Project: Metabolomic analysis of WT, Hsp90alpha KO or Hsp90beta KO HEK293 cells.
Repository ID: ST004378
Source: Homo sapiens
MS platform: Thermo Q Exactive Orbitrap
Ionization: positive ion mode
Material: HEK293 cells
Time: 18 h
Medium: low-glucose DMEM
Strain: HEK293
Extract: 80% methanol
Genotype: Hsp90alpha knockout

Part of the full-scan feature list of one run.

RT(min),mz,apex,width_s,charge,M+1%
19.95,157.122,6.5e4,17,-,-
19.95,144.102,6.4e4,6,-,-
19.95,162.090,6.1e4,5,-,-
19.95,142.086,6.0e4,6,-,-
19.95,125.060,6.0e4,6,-,-
19.95,79.029,5.8e4,5,-,-
19.95,155.070,5.8e4,6,-,-
19.95,327.008,5.8e4,9,-,-
19.95,214.089,5.6e4,8,-,-
19.95,211.132,5.4e4,6,-,-
19.95,140.070,5.3e4,6,-,-
19.95,157.086,5.1e4,16,-,-
19.95,127.039,5.0e4,6,-,-
19.95,170.081,4.8e4,6,-,-
19.95,160.060,4.7e4,6,-,-
19.95,93.045,4.7e4,13,-,-
19.95,109.063,4.7e4,5,-,-
19.95,174.076,4.6e4,8,-,-
19.95,143.070,4.6e4,9,-,-
19.95,154.050,4.5e4,6,-,-
19.95,127.061,4.4e4,5,-,-
19.95,180.089,4.3e4,6,-,-
19.95,154.061,4.3e4,6,-,-
19.95,155.045,4.2e4,14,-,-
19.95,159.065,4.2e4,6,-,-
19.95,243.135,4.1e4,13,-,-
19.95,174.112,4.0e4,5,-,-
19.95,262.129,3.9e4,13,-,-
19.95,140.045,3.7e4,16,-,-
19.95,236.113,3.7e4,5,-,-
19.95,187.071,3.7e4,6,-,-
19.95,140.034,3.7e4,6,-,-
19.95,143.045,3.5e4,6,-,-
19.95,173.080,3.4e4,9,-,-
19.95,172.096,3.1e4,6,-,-
19.95,172.060,3.0e4,8,-,-
19.95,197.165,2.9e4,6,-,-
19.95,137.046,2.9e4,8,-,-
19.97,75.055,4.0e5,5,-,-
19.97,104.070,3.7e5,5,-,-
19.97,128.082,3.6e5,5,-,-
19.97,114.066,3.6e5,8,-,-
19.97,86.060,3.5e5,5,-,-
19.97,115.086,3.5e5,5,-,-
19.97,127.086,3.5e5,5,-,-
19.97,142.097,3.4e5,5,-,-
19.97,103.050,3.2e5,5,-,-
19.97,76.039,3.0e5,5,-,-
19.97,129.102,3.0e5,5,-,-
19.97,116.082,3.0e5,5,-,-
19.97,102.091,2.8e5,5,-,-
19.97,99.091,2.8e5,5,-,-
19.97,116.070,2.8e5,6,-,-
19.97,144.113,2.7e5,5,-,-
19.97,134.071,2.7e5,16,-,-
19.97,113.107,2.6e5,5,-,-
19.97,118.050,2.6e5,5,-,-
19.97,131.081,2.6e5,5,-,-
19.97,147.076,2.5e5,5,-,-
19.97,136.062,2.5e5,11,-,-
19.97,143.081,2.5e5,5,-,-
19.97,122.071,2.4e5,5,-,-
19.97,118.086,2.3e5,5,-,-
19.97,151.098,2.2e5,8,-,-
19.97,153.113,2.2e5,5,-,-
19.97,133.061,2.1e5,5,-,-
19.97,129.066,2.1e5,14,-,-
19.97,120.066,1.9e5,5,-,-
19.97,119.081,1.9e5,5,-,-
19.97,115.050,1.9e5,6,-,-
19.97,90.055,1.8e5,6,-,-
19.97,114.055,1.8e5,6,-,-
19.97,156.113,1.7e5,5,-,-
19.97,138.102,1.7e5,6,-,-
19.97,132.077,1.6e5,5,-,-
19.97,154.097,1.5e5,5,-,-
19.97,152.082,1.5e5,8,-,-
19.97,86.096,1.5e5,5,-,-
19.97,97.040,1.5e5,6,-,-
19.97,139.098,1.4e5,8,-,-
19.97,72.081,1.3e5,5,-,-
19.97,169.145,1.2e5,5,-,-
19.97,155.093,1.2e5,5,-,-
19.97,140.118,1.2e5,5,-,-
19.97,158.092,1.2e5,5,-,-
19.97,159.076,1.1e5,5,-,-
19.97,142.061,1.1e5,6,-,-
19.97,165.113,1.1e5,6,-,-
19.97,169.108,1.1e5,5,-,-
19.97,144.077,1.1e5,5,-,-
19.97,131.118,1.1e5,6,-,-
19.97,200.023,1.1e5,6,-,-
19.97,109.076,1.1e5,5,-,-
19.97,88.039,1.1e5,5,-,-
19.97,134.045,1.0e5,6,-,-
19.97,147.113,1.0e5,6,-,-
19.97,170.092,1.0e5,5,-,-
19.97,157.061,9.9e4,8,-,-
19.97,104.034,9.9e4,5,-,-
19.97,150.102,9.5e4,5,-,-
19.97,145.061,9.1e4,5,-,-
19.97,183.124,8.7e4,6,-,-
19.97,142.134,8.7e4,6,-,-
19.97,108.055,8.6e4,6,-,-
19.97,170.129,8.0e4,9,-,-
19.97,259.190,7.6e4,9,-,-
19.97,171.076,7.5e4,5,-,-
19.97,181.108,7.3e4,5,-,-
19.97,157.097,7.0e4,5,-,-
19.97,184.108,7.0e4,5,-,-
19.97,106.050,6.9e4,5,-,-
19.97,142.050,6.6e4,14,-,-
19.97,171.112,6.5e4,5,-,-
19.97,146.081,6.3e4,5,-,-
19.97,121.064,6.3e4,5,-,-
19.97,172.108,6.0e4,5,-,-
19.97,168.076,5.9e4,5,-,-
19.97,175.071,5.9e4,5,-,-
19.97,219.135,5.9e4,17,-,-
19.97,162.034,5.6e4,11,-,-
19.97,182.092,5.6e4,5,-,-
19.97,138.055,5.3e4,9,-,-
19.97,70.065,5.2e4,5,-,-
19.97,159.113,5.1e4,5,-,-
19.97,160.097,5.1e4,6,-,-
19.97,175.098,5.1e4,8,-,-
19.97,137.071,5.0e4,9,-,-
19.97,73.040,5.0e4,9,-,-
19.97,131.045,5.0e4,5,-,-
19.97,96.044,4.9e4,8,-,-
19.97,171.087,4.9e4,5,-,-
19.97,173.092,4.8e4,5,-,-
19.97,108.068,4.8e4,5,-,-
19.97,141.102,4.6e4,6,-,-
19.97,108.081,4.6e4,5,-,-
19.97,177.087,3.7e4,6,-,-
19.97,188.092,3.6e4,6,-,-
19.97,201.066,3.6e4,6,-,-
19.97,144.040,3.5e4,14,-,-
19.97,183.076,3.4e4,10,-,-
19.97,194.129,3.4e4,6,-,-
19.97,151.061,3.2e4,6,-,-
19.97,204.123,3.2e4,8,-,-
19.97,201.087,3.2e4,5,-,-
19.97,137.059,3.2e4,14,-,-
19.97,169.072,3.2e4,5,-,-
19.97,151.050,2.9e4,17,-,-
19.97,193.108,2.9e4,5,-,-
19.97,235.169,2.8e4,6,-,-
19.97,164.093,2.8e4,5,-,-
20.01,124.094,1.0e5,14,-,-
20.01,109.101,3.6e4,9,-,-
20.10,84.081,4.1e5,5,-,-
20.10,127.086,4.0e5,5,-,-
20.10,153.089,3.8e5,5,-,-
20.10,156.077,3.8e5,5,-,-
20.10,125.071,3.3e5,5,-,-
20.10,388.342,3.0e5,7,1,27
20.10,142.097,2.9e5,5,-,-
20.10,136.087,2.8e5,7,-,-
20.10,129.102,2.8e5,5,-,-
20.10,132.102,2.8e5,5,-,-
20.10,151.098,2.8e5,7,-,-
20.10,138.066,2.4e5,7,-,-
20.10,153.113,2.2e5,4,-,-
20.10,138.102,2.1e5,5,-,-
20.10,128.070,2.0e5,5,-,-
20.10,143.081,2.0e5,5,-,-
20.10,130.086,1.9e5,5,-,-
20.10,133.061,1.8e5,7,-,-
20.10,132.065,1.7e5,5,-,-
20.10,165.113,1.7e5,4,-,-
20.10,186.034,1.7e5,5,-,-
20.10,154.097,1.7e5,5,-,-
20.10,128.045,1.7e5,5,-,-
20.10,156.113,1.6e5,7,-,-
20.10,167.129,1.5e5,4,-,-
20.10,152.082,1.5e5,7,-,-
20.10,199.169,1.4e5,7,-,-
20.10,157.061,1.4e5,5,-,-
20.10,155.093,1.3e5,5,-,-
20.10,169.108,1.2e5,8,-,-
20.10,175.119,1.2e5,5,-,-
20.10,141.091,1.2e5,5,-,-
20.10,159.076,1.2e5,5,-,-
20.10,150.103,1.1e5,7,-,-
20.10,152.118,1.1e5,13,-,-
20.10,127.112,1.1e5,5,-,-
20.10,165.077,1.0e5,5,-,-
20.10,166.097,9.9e4,7,-,-
20.10,171.076,9.8e4,4,-,-
20.10,169.145,9.8e4,8,-,-
20.10,161.092,9.7e4,5,-,-
20.10,155.129,9.0e4,14,-,-
20.10,139.050,8.7e4,5,-,-
20.10,212.095,8.5e4,7,-,-
20.10,170.092,8.5e4,5,-,-
20.10,185.092,8.4e4,8,-,-
20.10,190.109,8.4e4,7,-,-
20.10,127.075,7.9e4,4,-,-
